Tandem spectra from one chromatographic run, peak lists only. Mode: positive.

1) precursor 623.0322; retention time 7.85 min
168.0041 = 5%
204.9736 = 4%
248.9850 = 4%
269.9409 = 6%
287.9431 = 8%
289.9468 = 6%
290.9276 = 5%
291.9417 = 5%
292.9257 = 6%
311.9510 = 4%
331.9540 = 15%
333.9532 = 7%
349.9608 = 5%
351.9633 = 9%
353.9599 = 8%
371.9544 = 4%
373.9540 = 4%
393.9670 = 26%
395.9620 = 5%
411.9790 = 5%
413.9734 = 13%
415.9670 = 14%
416.9588 = 5%
455.9886 = 17%
457.9875 = 10%
475.9877 = 16%
477.0034 = 4%
477.9218 = 6%
477.9871 = 37%
478.9932 = 4%
519.9905 = 4%
540.0073 = 100%
541.0010 = 12%
557.9579 = 5%
558.0154 = 35%
623.0319 = 89%

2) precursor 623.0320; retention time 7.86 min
204.9741 = 4%
245.9247 = 3%
247.9328 = 4%
252.8785 = 3%
287.9376 = 5%
289.9403 = 7%
290.9267 = 4%
309.9424 = 4%
311.9451 = 5%
329.9579 = 4%
331.9560 = 12%
332.9425 = 4%
333.9480 = 5%
336.9504 = 4%
351.9604 = 11%
352.9390 = 3%
373.9663 = 7%
393.9697 = 26%
413.9788 = 10%
415.9683 = 11%
455.9398 = 5%
455.9874 = 20%
456.9896 = 3%
457.9865 = 6%
475.9925 = 25%
476.9853 = 4%
477.9898 = 33%
478.9518 = 4%
478.9887 = 5%
540.0036 = 100%
540.9524 = 3%
541.0106 = 17%
557.9050 = 3%
558.0138 = 30%
621.3941 = 3%
623.0313 = 84%

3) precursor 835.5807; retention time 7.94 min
104.0634 = 3%
137.0445 = 3%
184.0664 = 9%
189.0936 = 3%
200.9546 = 4%
226.9524 = 11%
227.9321 = 3%
262.9328 = 3%
280.8906 = 2%
311.2584 = 3%
327.2167 = 3%
336.9298 = 3%
352.9077 = 3%
437.1990 = 4%
438.8664 = 3%
652.5631 = 2%
654.6075 = 3%
778.6180 = 3%
833.5720 = 4%
835.5739 = 100%

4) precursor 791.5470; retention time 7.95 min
133.0798 = 2%
184.0724 = 16%
193.0583 = 2%
226.9557 = 4%
244.9760 = 3%
264.2736 = 2%
313.2551 = 3%
429.2881 = 3%
446.9329 = 2%
452.8719 = 2%
453.2469 = 2%
592.2747 = 2%
611.4770 = 2%
789.5392 = 4%
791.5446 = 100%

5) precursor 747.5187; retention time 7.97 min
184.0771 = 3%
200.9503 = 3%
216.9259 = 2%
218.9131 = 2%
226.9534 = 2%
270.9869 = 2%
336.9103 = 1%
513.3618 = 1%
551.3466 = 1%
747.5231 = 100%

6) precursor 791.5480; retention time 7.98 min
158.9536 = 4%
184.0731 = 27%
185.0773 = 8%
200.9574 = 4%
218.9898 = 3%
226.9448 = 10%
227.9579 = 4%
230.1255 = 3%
270.9731 = 4%
310.9283 = 4%
317.0888 = 4%
329.2401 = 3%
337.0081 = 3%
789.5437 = 4%
789.5795 = 4%
791.5414 = 100%

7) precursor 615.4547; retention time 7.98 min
131.0817 = 4%
209.0928 = 4%
246.0785 = 5%
305.2104 = 5%
329.1104 = 5%
329.2393 = 100%
330.2376 = 13%
331.2474 = 8%
335.2129 = 23%
336.2100 = 5%
337.1700 = 4%
359.2282 = 4%
599.4747 = 9%
600.4647 = 4%
613.3502 = 11%
613.3947 = 7%
613.4498 = 14%
615.4538 = 45%

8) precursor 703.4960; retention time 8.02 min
140.0690 = 5%
184.0750 = 4%
207.1009 = 3%
329.2393 = 24%
330.2537 = 7%
357.2014 = 5%
359.2230 = 3%
367.3165 = 4%
393.2402 = 3%
415.2889 = 3%
423.2310 = 4%
423.2715 = 3%
423.3072 = 3%
441.3385 = 4%
531.4351 = 3%
700.4588 = 4%
701.3542 = 4%
701.4184 = 5%
701.4736 = 5%
703.4926 = 100%

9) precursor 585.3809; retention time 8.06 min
97.0982 = 4%
299.0629 = 4%
327.2303 = 4%
417.1842 = 5%
543.1133 = 8%
544.0800 = 7%
583.2935 = 6%
583.3563 = 11%
585.3835 = 100%

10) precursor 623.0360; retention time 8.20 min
200.9492 = 4%
204.9718 = 5%
247.9288 = 5%
269.9369 = 6%
272.9286 = 5%
289.9393 = 9%
290.9272 = 9%
291.9177 = 5%
309.9411 = 4%
311.9525 = 6%
329.9633 = 11%
331.9514 = 10%
332.9340 = 5%
333.9492 = 7%
351.9383 = 7%
352.9484 = 5%
353.9510 = 4%
354.9434 = 5%
393.9689 = 22%
413.9420 = 7%
413.9827 = 11%
415.9773 = 11%
449.3291 = 9%
455.9870 = 14%
457.9884 = 6%
475.9962 = 18%
476.9966 = 4%
477.9788 = 36%
478.9453 = 6%
496.0010 = 6%
539.8978 = 5%
540.0090 = 100%
540.9291 = 4%
541.0210 = 13%
558.0199 = 37%
623.0403 = 71%

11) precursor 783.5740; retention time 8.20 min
184.0704 = 8%
301.1415 = 9%
393.2959 = 100%
394.3003 = 29%
395.3093 = 4%
413.2639 = 69%
414.2668 = 20%

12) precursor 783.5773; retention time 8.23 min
184.0477 = 3%
184.0716 = 17%
200.9544 = 3%
301.1419 = 7%
310.9283 = 5%
393.2958 = 100%
394.2957 = 16%
413.2666 = 50%
414.2685 = 12%
415.2699 = 4%

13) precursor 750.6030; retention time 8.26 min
301.1402 = 11%
413.2633 = 100%
414.2662 = 22%
415.2667 = 4%

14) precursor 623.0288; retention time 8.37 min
125.9908 = 8%
216.9266 = 7%
226.9528 = 10%
248.9741 = 6%
287.9565 = 9%
288.9273 = 5%
289.9371 = 11%
290.9249 = 6%
291.9097 = 5%
291.9433 = 8%
309.9536 = 5%
311.9461 = 5%
329.9630 = 6%
331.9551 = 10%
333.9427 = 10%
351.9232 = 7%
351.9568 = 15%
352.9403 = 5%
353.9552 = 8%
354.9356 = 8%
393.9696 = 32%
395.9414 = 7%
396.9380 = 5%
411.9810 = 5%
413.9748 = 13%
415.9720 = 13%
455.9930 = 21%
457.9725 = 10%
475.9909 = 30%
476.9952 = 8%
477.9848 = 37%
539.9000 = 6%
540.0052 = 100%
540.9805 = 10%
558.0138 = 41%
623.0298 = 88%

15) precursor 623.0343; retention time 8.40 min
145.9958 = 4%
158.9667 = 5%
185.9460 = 4%
200.9531 = 7%
216.9245 = 8%
226.9526 = 6%
236.1391 = 5%
248.9814 = 4%
250.8979 = 4%
254.9316 = 4%
285.9533 = 5%
289.9423 = 8%
290.9283 = 7%
291.9367 = 5%
292.9206 = 7%
311.9514 = 5%
331.9553 = 15%
349.9655 = 5%
351.9625 = 12%
353.9413 = 5%
393.9727 = 28%
395.9617 = 6%
413.9781 = 14%
415.9725 = 16%
416.9728 = 6%
455.9853 = 18%
457.9820 = 12%
475.9902 = 24%
477.9885 = 37%
478.9897 = 6%
539.8964 = 6%
540.0044 = 100%
540.9450 = 9%
541.0001 = 12%
558.0145 = 30%
623.0318 = 75%

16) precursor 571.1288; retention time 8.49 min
158.9627 = 3%
182.1686 = 3%
184.8962 = 3%
200.9472 = 4%
238.8586 = 2%
240.1134 = 2%
241.2732 = 2%
252.8470 = 2%
252.8738 = 2%
284.2802 = 3%
284.2988 = 3%
311.2550 = 2%
311.2990 = 3%
313.3147 = 2%
543.0191 = 2%
543.0976 = 19%
543.9955 = 2%
544.0986 = 9%
544.9810 = 2%
545.1018 = 8%
546.0640 = 2%
546.1179 = 3%
568.4905 = 3%
568.5652 = 3%
569.3082 = 2%
569.3962 = 2%
571.1317 = 100%

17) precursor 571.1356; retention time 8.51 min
135.0036 = 4%
146.1664 = 5%
162.0394 = 5%
168.0684 = 5%
182.1543 = 5%
200.9441 = 9%
216.9171 = 4%
230.9894 = 4%
252.8780 = 6%
284.2882 = 6%
286.2951 = 5%
311.2945 = 15%
317.3062 = 6%
328.1779 = 5%
543.0984 = 18%
543.9994 = 6%
544.0557 = 5%
544.1226 = 9%
545.0528 = 6%
545.1051 = 9%
568.1568 = 5%
568.4976 = 7%
569.3068 = 8%
569.5259 = 5%
569.5732 = 4%
571.1351 = 100%

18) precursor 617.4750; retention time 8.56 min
195.1003 = 10%
196.0973 = 2%
216.9234 = 4%
218.9192 = 2%
221.0775 = 1%
221.1136 = 5%
243.9145 = 2%
260.9789 = 1%
270.9812 = 1%
301.1911 = 2%
317.1573 = 2%
335.1318 = 2%
335.2166 = 33%
336.2199 = 9%
337.2248 = 3%
359.2108 = 3%
475.9974 = 4%
477.9551 = 2%
539.8705 = 1%
540.0071 = 7%
586.0773 = 1%
615.4343 = 3%
615.4684 = 3%
617.4714 = 100%

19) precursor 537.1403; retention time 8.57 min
184.8911 = 6%
200.9521 = 17%
226.8604 = 3%
268.9340 = 4%
311.2914 = 3%
329.0841 = 3%
383.8302 = 3%
535.3532 = 4%
537.1422 = 100%

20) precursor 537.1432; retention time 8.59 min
184.8877 = 11%
200.9532 = 37%
256.1737 = 6%
282.2813 = 7%
329.1072 = 8%
483.0868 = 6%
537.1369 = 100%

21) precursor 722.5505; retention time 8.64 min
120.9923 = 1%
158.9672 = 3%
174.9473 = 1%
184.0737 = 7%
200.9441 = 5%
216.9129 = 1%
226.9564 = 1%
242.8934 = 1%
242.9390 = 1%
244.9694 = 4%
249.9198 = 1%
252.8780 = 1%
301.1450 = 2%
310.9203 = 1%
312.8381 = 1%
432.8830 = 1%
441.2918 = 2%
542.5005 = 1%
560.5070 = 1%
652.4432 = 1%
685.4362 = 1%
719.5589 = 1%
722.5552 = 100%

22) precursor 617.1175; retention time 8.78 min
160.9680 = 2%
171.1040 = 2%
175.9516 = 2%
184.8898 = 2%
195.0994 = 2%
216.9219 = 5%
223.0554 = 2%
225.0430 = 2%
226.9552 = 4%
227.0171 = 3%
243.9449 = 2%
299.0600 = 4%
299.2081 = 2%
301.0349 = 2%
301.0641 = 2%
335.2250 = 3%
336.2231 = 2%
339.1721 = 2%
355.0717 = 2%
357.0746 = 3%
455.9808 = 2%
476.3959 = 2%
571.5671 = 2%
591.4675 = 2%
614.3630 = 2%
615.4636 = 2%
615.5019 = 2%
617.1199 = 100%

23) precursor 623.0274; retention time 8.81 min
105.9841 = 10%
158.9667 = 12%
200.9536 = 11%
216.9206 = 31%
226.9488 = 28%
247.9391 = 11%
267.9484 = 10%
289.9406 = 9%
290.9319 = 8%
309.9503 = 10%
316.9434 = 8%
317.2066 = 11%
329.9542 = 8%
335.2166 = 29%
339.1861 = 9%
343.2197 = 9%
349.9511 = 9%
353.9547 = 8%
371.9689 = 9%
385.1995 = 8%
393.9740 = 31%
413.9764 = 15%
415.9778 = 18%
455.9814 = 20%
457.9810 = 14%
475.9898 = 31%
477.9900 = 48%
540.0125 = 93%
541.0039 = 17%
558.0082 = 31%
559.0205 = 13%
620.1197 = 8%
620.4808 = 10%
621.0978 = 10%
621.4590 = 9%
623.0313 = 100%

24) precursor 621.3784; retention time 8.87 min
263.1971 = 5%
313.1796 = 100%
314.1805 = 16%
315.1730 = 5%
540.0061 = 8%
553.3871 = 41%
554.3895 = 13%
555.3897 = 4%

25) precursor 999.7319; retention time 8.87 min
263.1972 = 4%
313.1785 = 64%
314.1825 = 10%
315.1795 = 4%
553.3879 = 100%
554.3909 = 35%
555.3940 = 8%

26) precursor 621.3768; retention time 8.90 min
263.1924 = 5%
313.1769 = 100%
314.1818 = 15%
315.1769 = 5%
477.9876 = 4%
540.0050 = 12%
553.3886 = 37%
554.3938 = 20%
555.3904 = 5%

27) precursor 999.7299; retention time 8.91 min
263.1992 = 4%
313.1788 = 66%
314.1839 = 11%
315.1741 = 4%
553.3875 = 100%
554.3922 = 32%
555.3879 = 9%

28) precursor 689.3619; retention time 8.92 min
263.1946 = 10%
312.1775 = 3%
313.0742 = 3%
313.1776 = 100%
314.1445 = 3%
314.1834 = 16%
315.1853 = 7%
553.3889 = 48%
554.3062 = 3%
554.3906 = 14%
555.3784 = 6%

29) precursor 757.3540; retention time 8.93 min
127.0937 = 5%
158.9628 = 71%
184.0699 = 12%
226.9507 = 35%
229.1773 = 4%
230.1908 = 5%
263.1984 = 13%
313.1798 = 100%
314.1732 = 14%
315.1704 = 7%
343.8979 = 5%
553.3277 = 18%
553.3902 = 59%
554.3141 = 4%
554.3844 = 23%
555.3869 = 16%
571.3766 = 5%
655.5072 = 5%

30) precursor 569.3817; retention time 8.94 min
329.1797 = 2%
401.1950 = 3%
402.1902 = 1%
569.3813 = 100%

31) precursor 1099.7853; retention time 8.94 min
313.1790 = 35%
314.1817 = 6%
553.3867 = 100%
554.3903 = 33%
555.3851 = 10%
569.3846 = 4%

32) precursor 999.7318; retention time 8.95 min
263.1948 = 4%
313.1780 = 72%
314.1839 = 13%
553.3874 = 100%
554.3882 = 34%
555.3890 = 9%

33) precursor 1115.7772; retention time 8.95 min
226.9517 = 7%
362.9252 = 4%
430.9062 = 3%
553.3922 = 5%
569.3809 = 100%
570.3860 = 30%
571.3849 = 12%

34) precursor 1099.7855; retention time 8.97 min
226.9524 = 5%
313.1790 = 37%
314.1820 = 7%
553.3867 = 100%
554.3918 = 33%
555.3882 = 10%
569.3789 = 4%

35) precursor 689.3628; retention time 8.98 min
135.0026 = 4%
158.9619 = 6%
200.9468 = 5%
216.8945 = 5%
216.9249 = 7%
226.9556 = 14%
263.2045 = 5%
294.9492 = 5%
313.1167 = 6%
313.1776 = 100%
314.1152 = 4%
314.1548 = 9%
314.1865 = 18%
315.1858 = 5%
318.8953 = 4%
341.1728 = 6%
474.1353 = 4%
475.1074 = 6%
553.2890 = 8%
553.3901 = 52%
554.3333 = 5%
554.3875 = 11%
555.2961 = 4%
569.3002 = 4%
569.4196 = 5%
570.3901 = 5%
622.1136 = 5%
623.4620 = 5%
655.1087 = 4%
686.4942 = 4%
687.3912 = 4%
687.4399 = 4%
687.4869 = 7%
687.5263 = 6%

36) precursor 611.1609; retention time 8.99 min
120.9976 = 1%
135.0079 = 1%
148.9263 = 1%
158.9617 = 1%
200.9531 = 24%
216.9241 = 2%
226.9530 = 2%
263.1972 = 2%
264.2711 = 1%
283.2631 = 3%
284.2686 = 1%
288.1624 = 1%
299.0569 = 2%
301.0638 = 1%
313.1808 = 7%
314.1857 = 2%
336.9357 = 1%
544.2560 = 1%
553.3757 = 4%
554.3837 = 1%
594.5075 = 1%
607.2456 = 1%
607.4056 = 1%
609.5164 = 2%
611.1636 = 100%

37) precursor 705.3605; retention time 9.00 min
120.0055 = 5%
158.9646 = 10%
175.0341 = 7%
200.9469 = 19%
226.9058 = 4%
226.9516 = 39%
252.8672 = 5%
294.9384 = 6%
304.9269 = 5%
313.1730 = 4%
329.1753 = 5%
362.9174 = 4%
436.1628 = 4%
553.3624 = 4%
569.2525 = 7%
569.3814 = 100%
570.3871 = 50%
571.3904 = 18%
572.4022 = 6%

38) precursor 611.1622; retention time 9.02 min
135.0024 = 6%
158.9560 = 4%
200.9514 = 50%
216.9268 = 4%
226.9466 = 2%
263.1957 = 4%
270.9765 = 3%
283.2202 = 4%
283.2736 = 4%
313.1777 = 8%
314.1855 = 5%
343.2254 = 2%
356.9585 = 2%
545.2708 = 2%
553.3617 = 2%
553.4067 = 4%
608.4360 = 3%
611.1577 = 100%

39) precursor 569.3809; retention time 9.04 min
128.9406 = 5%
158.9608 = 45%
162.9987 = 9%
184.8902 = 6%
200.9478 = 8%
226.8790 = 10%
226.8992 = 9%
226.9487 = 100%
227.9595 = 7%
286.1048 = 6%
294.9146 = 7%
369.1839 = 5%
401.1950 = 8%
500.3795 = 8%
566.5835 = 13%
567.4655 = 6%
567.5453 = 5%
569.3837 = 91%

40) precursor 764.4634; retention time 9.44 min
135.0111 = 4%
158.9271 = 7%
158.9624 = 97%
159.9706 = 5%
200.9475 = 8%
216.9255 = 23%
218.9118 = 6%
226.9510 = 100%
227.9044 = 4%
227.9578 = 6%
304.9570 = 4%
325.1402 = 5%
336.9160 = 5%
354.9019 = 9%
362.9116 = 5%
404.9268 = 4%
422.8914 = 4%
538.8123 = 4%
560.4930 = 25%
561.4958 = 15%
562.5106 = 8%
623.5113 = 5%
760.5597 = 5%
761.1713 = 4%
761.5776 = 5%

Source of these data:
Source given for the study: animalia
MS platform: maXis
Preparation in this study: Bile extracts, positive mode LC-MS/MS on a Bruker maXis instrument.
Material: bile
Method: positive mode LC-MS/MS, maXis
Title: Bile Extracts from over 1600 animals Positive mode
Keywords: Bile Acids, Animals, Bile Salts
MassIVE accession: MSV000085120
